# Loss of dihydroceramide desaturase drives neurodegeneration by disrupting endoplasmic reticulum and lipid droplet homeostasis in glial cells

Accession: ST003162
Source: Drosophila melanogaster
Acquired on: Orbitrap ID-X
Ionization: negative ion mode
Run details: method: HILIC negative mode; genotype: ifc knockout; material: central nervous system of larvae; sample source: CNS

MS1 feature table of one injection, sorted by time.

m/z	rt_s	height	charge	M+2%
356.976	277	2.3e3	-	-
153.030	277	2.3e3	-	-
77.014	277	1.9e3	-	-
73.029	278	3.2e3	-	-
112.004	278	3.2e3	-	-
115.004	278	3.1e3	-	-
115.051	278	2.7e3	-	-
136.040	278	2.7e3	-	-
157.087	278	1.9e3	-	-
98.025	280	2.1e4	1	-
238.021	280	5.0e3	-	-
135.045	280	4.5e3	-	-
162.031	280	3.0e3	-	-
98.967	280	3.0e3	-	-
119.035	280	2.3e3	-	-
146.025	280	2.3e3	-	-
129.038	280	2.0e3	-	-
189.077	280	1.8e3	-	-
114.054	282	9.1e3	-	-
125.899	282	5.9e3	-	-
168.050	282	5.6e3	-	-
141.030	282	5.3e3	-	-
117.019	282	4.7e3	-	-
97.039	282	4.2e3	-	-
161.045	282	3.2e3	-	-
105.936	282	3.2e3	-	-
96.985	282	2.1e3	-	-
74.991	282	2.0e3	-	-
126.903	284	1.2e4	-	-
110.025	284	3.8e3	-	-
139.051	284	3.1e3	-	-
137.940	284	2.3e3	-	-
179.056	286	1.1e4	1	-
111.056	286	3.5e3	-	-
127.015	286	2.1e3	-	-
151.051	286	1.9e3	-	-
115.059	288	6.8e3	-	-
170.997	288	4.6e3	-	-
153.017	288	4.0e3	-	-
85.004	288	4.0e3	-	-
123.056	288	2.8e3	-	-
361.007	290	1.5e4	1	-
367.105	290	1.4e4	-	-
157.052	290	1.4e4	-	-
283.030	290	1.3e4	-	-
141.021	290	1.3e4	-	-
101.024	290	1.3e4	-	-
143.035	290	1.3e4	-	-
113.024	290	9.8e3	-	-
161.045	290	8.5e3	-	-
71.014	290	7.6e3	-	-
125.900	290	6.5e3	-	-
132.020	290	6.2e3	-	-
136.051	290	5.9e3	-	-
137.035	290	5.3e3	-	-
109.041	290	5.3e3	-	-
92.022	290	4.9e3	-	-
122.907	290	4.8e3	-	-
174.956	290	4.7e3	-	-
155.046	290	4.4e3	-	-
105.046	290	4.4e3	-	-
162.982	290	4.3e3	-	-
162.031	290	3.8e3	-	-
108.020	290	3.8e3	-	-
199.170	290	3.7e3	-	-
112.040	290	3.6e3	-	-
171.102	290	3.5e3	-	-
164.072	290	3.5e3	-	-
81.046	290	3.4e3	-	-
366.109	290	3.3e3	-	-
143.108	290	3.3e3	-	-
103.015	290	3.2e3	-	-
73.029	290	3.2e3	-	-
360.011	290	3.0e3	-	-
117.929	290	2.9e3	-	-
110.036	290	2.8e3	-	-
237.092	290	2.8e3	-	-
205.072	290	2.7e3	-	-
146.046	290	2.6e3	-	-
187.097	290	2.5e3	-	-
143.071	290	2.4e3	-	-
150.056	290	2.2e3	-	-
101.023	290	2.2e3	-	-
122.025	290	2.2e3	-	-
117.030	290	2.1e3	-	-
86.025	290	2.1e3	-	-
209.030	290	2.0e3	-	-
108.045	290	2.0e3	-	-
154.942	290	2.0e3	-	-
125.024	290	1.8e3	-	-
283.259	292	8.7e3	-	-
215.033	292	7.7e3	-	-
142.051	292	5.5e3	-	-
120.057	292	4.5e3	-	-
129.056	292	4.4e3	-	-
131.035	292	4.0e3	-	-
159.067	292	3.9e3	-	-
156.041	292	3.1e3	-	-
119.035	292	3.0e3	-	-
153.030	292	2.8e3	-	-
217.030	292	2.8e3	-	-
96.960	292	2.7e3	-	-
282.034	292	2.5e3	-	-
157.087	292	2.5e3	-	-
115.076	292	2.4e3	-	-
154.933	292	2.1e3	-	-
176.046	292	2.1e3	-	-
117.046	292	2.0e3	-	-
157.037	292	1.8e3	-	-
96.977	293	1.0e4	-	-
135.045	293	4.8e3	-	-
142.041	293	4.3e3	-	-
91.040	293	3.3e3	-	-
132.056	293	3.2e3	-	-
158.036	293	3.2e3	-	-
171.139	293	3.1e3	-	-
110.984	293	2.5e3	-	-
115.051	293	2.5e3	-	-
132.030	293	2.5e3	-	-
123.020	293	2.4e3	-	-
159.031	295	6.2e3	-	-
94.013	295	4.7e3	-	-
159.066	295	4.3e3	-	-
146.036	295	2.4e3	-	-
164.046	295	2.3e3	-	-
120.020	295	2.0e3	-	-
377.002	295	1.8e3	-	-
107.050	295	1.8e3	-	-
195.048	297	6.8e3	-	-
98.967	297	4.5e3	-	-
299.025	297	2.8e3	-	-
123.056	297	2.3e3	-	-
92.033	297	1.8e3	-	-
110.985	299	9.6e3	-	-
78.959	299	4.5e3	-	-
182.036	299	1.8e3	-	-
111.056	301	3.9e3	-	-
81.046	301	3.2e3	-	-
105.046	301	2.7e3	-	-
180.078	301	2.4e3	-	-
220.936	301	2.0e3	-	-
99.045	301	1.9e3	-	-
77.014	301	1.8e3	-	-
92.025	303	1.1e4	-	-
111.020	303	6.7e3	-	-
125.035	303	4.7e3	-	-
155.046	303	4.6e3	-	-
148.051	303	3.5e3	-	-
93.035	303	3.5e3	-	-
144.975	303	3.5e3	-	-
139.051	303	3.2e3	-	-
347.103	303	3.0e3	-	-
127.897	303	2.7e3	-	-
156.057	303	2.5e3	-	-
132.030	303	2.5e3	-	-
73.029	303	2.4e3	-	-
101.061	303	2.3e3	-	-
151.051	303	2.2e3	-	-
117.928	303	2.2e3	-	-
129.038	303	2.1e3	-	-
129.092	303	2.0e3	-	-
255.229	305	1.3e4	-	-
276.932	305	9.6e3	-	-
258.921	305	6.2e3	-	-
156.041	305	3.9e3	-	-
108.020	305	3.2e3	-	-
132.057	305	2.8e3	-	-
100.040	305	2.6e3	-	-
123.056	305	2.6e3	-	-
165.030	305	2.4e3	-	-
176.046	305	2.3e3	-	-
163.040	305	2.2e3	-	-
160.051	305	2.0e3	-	-
187.061	305	2.0e3	-	-
202.049	307	1.1e4	-	-
110.025	307	4.0e3	-	-
246.058	307	3.7e3	-	-
391.155	307	3.3e3	-	-
94.030	307	2.7e3	-	-
119.035	307	2.4e3	-	-
119.050	307	2.2e3	-	-
135.020	307	2.2e3	-	-
162.067	307	2.0e3	-	-
180.064	309	1.3e4	-	-
96.009	309	6.1e3	-	-
125.900	309	6.0e3	-	-
245.078	309	5.0e3	-	-
93.035	309	3.5e3	-	-
144.020	309	3.1e3	-	-
144.057	309	2.9e3	-	-
115.040	309	2.8e3	-	-
137.035	310	4.4e3	-	-
117.046	310	1.9e3	-	-
96.977	312	8.7e3	-	-
174.957	312	4.4e3	-	-
139.051	312	3.2e3	-	-
156.041	312	3.1e3	-	-
136.040	312	2.8e3	-	-
131.046	312	2.2e3	-	-
146.036	312	2.2e3	-	-
